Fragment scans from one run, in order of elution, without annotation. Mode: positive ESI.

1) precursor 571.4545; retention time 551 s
strong (>30%): 571.450 569.433
medium (5-30%): 317.163 569.477 243.169 364.863 265.254 507.603 214.155 137.060 568.303 491.976 319.182 226.950 487.418 498.234 552.607 261.028 175.129 508.141 536.367 551.485

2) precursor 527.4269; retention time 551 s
strong (>30%): 527.429
medium (5-30%): 525.406 524.364 103.006 320.852 525.831 283.259 424.779 273.934 440.330 226.950 523.847 445.272 525.279 138.171 483.379 488.442 525.315 254.760 524.855 389.859 413.277

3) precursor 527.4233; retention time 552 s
strong (>30%): 527.430
medium (5-30%): 430.055 463.781 226.956 286.211 439.901 524.374 525.352 525.847 148.029 215.045 525.403 485.338 525.293 408.252 268.872 402.936 458.124 367.774 410.870 497.808 320.860

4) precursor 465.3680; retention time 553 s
strong (>30%): 465.373
medium (5-30%): 250.314 337.100 352.810 447.788 409.173 449.428 457.038 180.908 332.261 181.181 226.956 448.694 448.369 158.964 395.270

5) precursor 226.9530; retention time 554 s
strong (>30%): 158.964
medium (5-30%): 160.973 84.002 184.108 209.103 90.973 202.114 159.853

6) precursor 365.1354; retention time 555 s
strong (>30%): 365.136
medium (5-30%): 226.953 363.243
weak (<5%): 337.956 228.970 150.878 243.101 294.930 339.722 319.175 226.785 335.932 291.876 317.049 298.331

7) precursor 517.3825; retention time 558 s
strong (>30%): 517.384
medium (5-30%): 234.124 233.114 461.409 231.960 296.333 485.354 91.011 212.167 515.367 261.153 402.936 478.316 226.968 368.380 465.200 515.335 243.936 149.091 264.917 313.018 232.916

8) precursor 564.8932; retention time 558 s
strong (>30%): 430.914 564.890 562.402
medium (5-30%): 362.925 370.365 548.535 529.868 494.361 498.900 279.167 305.291 542.347 563.372 561.683 311.189 561.910 226.949 561.405 345.216 562.569 141.996 431.919

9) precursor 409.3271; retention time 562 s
strong (>30%): 409.330
medium (5-30%): 407.331 169.867 236.163 297.129 242.937 151.042 341.220 298.344 367.246

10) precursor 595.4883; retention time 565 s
strong (>30%): 592.276 593.597 577.473 593.555 184.927 570.159 546.451 243.201 563.453 593.508 211.163 310.383 558.512 581.647 153.075 459.098 524.604 431.000 321.221 593.453 294.987 311.271

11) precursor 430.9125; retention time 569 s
strong (>30%): 226.949
medium (5-30%): 429.296 160.818 428.346 294.961 311.288 227.955 361.226 298.004 295.946 362.918 428.408 428.297 428.445 160.972 363.924 265.835 429.348 223.976 158.961 366.126 235.952

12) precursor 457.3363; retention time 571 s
strong (>30%): 455.330 457.342 453.543 252.893 455.218 393.361
medium (5-30%): 455.283 454.395 226.896 337.367 443.699 345.224 455.698

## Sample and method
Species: Homo sapiens
Mass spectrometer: maXis
Preparation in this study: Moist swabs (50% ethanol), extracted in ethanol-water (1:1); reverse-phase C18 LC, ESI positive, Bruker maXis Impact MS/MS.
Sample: method: electrospray ionization (positive), C18 reverse phase, maXis Impact; clinical group: healthy; material: skin swab; extract: ethanol-water (1:1)
Dataset: 3D molecular analysis of skin surface -man -Woman. MS/MS Data
